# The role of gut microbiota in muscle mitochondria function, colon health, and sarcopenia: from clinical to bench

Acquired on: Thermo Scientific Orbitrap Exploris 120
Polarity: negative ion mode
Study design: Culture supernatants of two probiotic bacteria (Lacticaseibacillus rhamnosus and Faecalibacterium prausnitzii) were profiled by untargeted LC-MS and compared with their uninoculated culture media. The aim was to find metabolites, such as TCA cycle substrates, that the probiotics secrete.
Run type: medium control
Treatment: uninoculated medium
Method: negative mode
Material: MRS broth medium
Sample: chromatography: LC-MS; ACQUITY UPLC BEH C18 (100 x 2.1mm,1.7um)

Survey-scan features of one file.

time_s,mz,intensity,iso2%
195,553.3,7.1e4,-
196,395.2,3.5e5,-
196,486.2,2.3e5,-
196,382.0,2.1e5,-
196,347.1,1.9e5,-
196,637.3,1.0e5,-
197,246.1,1.0e6,-
197,590.3,9.4e5,-
197,756.4,5.0e5,11
197,270.1,3.6e5,-
197,264.1,2.9e5,-
197,609.2,1.6e5,-
197,724.4,1.5e5,-
197,616.3,1.3e5,-
197,476.2,1.3e5,-
197,106.0,1.2e5,-
197,810.4,1.0e5,-
197,827.4,9.7e4,-
197,72.0,8.5e4,-
197,404.2,7.3e4,-
197,658.9,7.2e4,-
197,474.2,6.5e4,-
197,714.4,5.2e4,-
197,659.3,5.2e4,-
197,175.1,1.4e6,-
197,127.1,3.9e5,-
197,459.2,3.2e5,-
197,468.2,2.4e5,-
197,606.3,2.2e5,-
197,324.2,2.0e5,-
197,693.3,1.3e5,-
197,424.2,1.3e5,-
198,245.1,1.1e6,-
198,420.2,5.9e5,-
198,574.3,5.8e5,-
198,251.1,5.5e5,-
198,395.2,4.0e5,-
198,529.3,3.0e5,-
198,320.1,2.4e5,-
198,414.2,8.9e4,-
198,284.3,7.6e4,-
198,684.4,5.5e4,-
199,469.2,1.1e6,-
199,429.2,6.9e5,-
199,241.1,6.5e5,-
199,225.1,6.2e5,-
199,391.2,6.2e5,-
199,580.3,5.5e5,-
199,448.2,4.9e5,-
199,296.1,3.5e5,-
199,454.2,3.1e5,-
199,516.2,2.2e5,-
199,192.0,1.8e5,-
199,208.1,1.6e5,-
199,223.0,1.4e5,-
199,691.3,1.4e5,-
199,667.3,1.3e5,-
199,736.4,9.7e4,-
199,433.2,8.7e4,-
199,835.4,6.7e4,-
199,712.4,4.9e4,-
199,244.1,1.8e6,-
199,200.1,1.6e6,-
199,265.1,1.6e6,-
199,229.1,8.3e5,-
199,327.2,5.3e5,-
199,540.2,4.0e5,-
199,677.3,3.1e5,-
199,397.1,2.8e5,-
199,340.1,2.6e5,-
199,671.3,1.7e5,-
199,305.0,1.5e5,-
199,297.2,1.3e5,-
199,571.3,1.3e5,-
199,438.2,1.2e5,-
200,358.2,1.3e6,-
200,216.1,1.2e6,-
200,443.2,8.9e5,-
200,357.2,8.6e5,-
200,337.1,5.2e5,-
200,317.1,3.9e5,-
200,343.2,2.7e5,-
200,449.2,2.7e5,-
200,384.2,1.8e5,-
200,506.2,8.1e4,-
200,691.9,8.1e4,-
200,646.3,6.3e4,-
200,461.2,5.4e4,-
200,614.3,5.1e4,-
201,278.1,1.8e6,-
201,307.1,9.8e5,-
201,323.1,6.1e5,-
201,430.2,4.2e5,-
201,526.3,3.1e5,-
201,276.1,2.9e5,-
201,299.1,2.8e5,-
201,484.2,2.7e5,-
201,147.0,2.6e5,-
201,636.3,2.3e5,-
201,377.2,2.2e5,-
201,642.3,1.5e5,-
201,483.2,1.3e5,-
201,520.3,1.0e5,-
201,689.3,9.1e4,-
201,286.2,1.0e6,-
201,289.1,5.7e5,-
201,191.1,4.6e5,-
201,762.3,2.8e5,-
201,259.1,2.6e5,-
201,342.1,2.5e5,-
201,271.1,1.9e5,-
201,400.2,1.1e5,-
201,376.1,4.7e4,-
202,230.1,1.6e6,-
202,344.2,1.3e6,-
202,329.1,1.3e6,-
202,272.1,1.1e6,-
202,301.1,7.3e5,-
202,709.4,6.1e5,-
202,586.3,4.5e5,-
202,709.9,4.4e5,-
202,480.2,2.4e5,-
202,737.4,2.3e5,-
202,503.2,2.2e5,-
202,401.2,2.0e5,-
202,466.2,1.8e5,-
202,104.0,1.8e5,-
202,545.2,1.8e5,-
202,214.1,1.5e5,-
202,502.3,1.4e5,-
202,560.3,1.4e5,-
202,728.3,4.9e4,-
203,365.2,1.5e6,-
203,242.1,1.4e6,-
203,287.1,9.3e5,-
203,556.3,7.9e5,-
203,325.1,7.1e5,-
203,491.2,4.8e5,-
203,929.5,4.3e5,-
203,511.3,2.8e5,-
203,600.3,2.7e5,-
203,1023.6,2.7e5,-
203,477.2,2.6e5,-
203,312.1,2.2e5,-
203,415.2,2.1e5,-
203,511.8,1.8e5,-
203,588.3,1.6e5,-
203,597.3,1.3e5,-
203,441.2,1.3e5,-
203,814.4,1.2e5,-
203,501.2,8.7e4,-
203,1025.6,8.1e4,-
203,444.2,1.3e6,-
203,367.1,1.2e6,-
203,359.1,1.0e6,-
203,227.1,9.1e5,-
203,187.1,4.4e5,-
203,347.1,4.4e5,-
203,436.2,4.0e5,-
203,320.1,3.2e5,-
203,548.3,1.9e5,-
203,641.8,1.8e5,-
203,103.0,7.2e4,-
204,381.1,1.5e6,-
204,246.1,1.3e6,-
204,372.1,8.7e5,-
204,235.1,8.4e5,-
204,255.2,6.7e5,-
204,97.0,4.1e5,-
204,256.1,3.8e5,-
205,425.1,1.8e6,-
205,456.0,1.3e6,-
206,604.0,1.5e6,-
206,1096.0,1.5e6,-
206,538.1,1.5e6,-
206,794.5,1.4e6,-
206,522.0,1.0e6,-
206,303.1,1.0e6,-
206,920.1,9.0e5,-
206,973.0,7.9e5,-
206,257.1,7.8e5,-
206,1038.0,7.0e5,-
206,1026.0,6.8e5,-
206,754.0,5.9e5,-
206,440.0,4.0e5,-
206,967.0,2.8e5,-
207,1067.0,1.7e6,-
207,780.0,1.3e6,-
207,927.0,1.3e6,-
207,698.0,1.2e6,-
207,1043.1,1.2e6,-
207,127.0,1.2e6,-
207,1091.0,1.2e6,-
207,862.0,1.1e6,-
207,79.4,1.1e6,-
207,891.0,9.3e5,-
207,1149.0,9.2e5,-
207,616.0,8.4e5,-
207,370.0,8.4e5,-
207,809.0,8.1e5,-
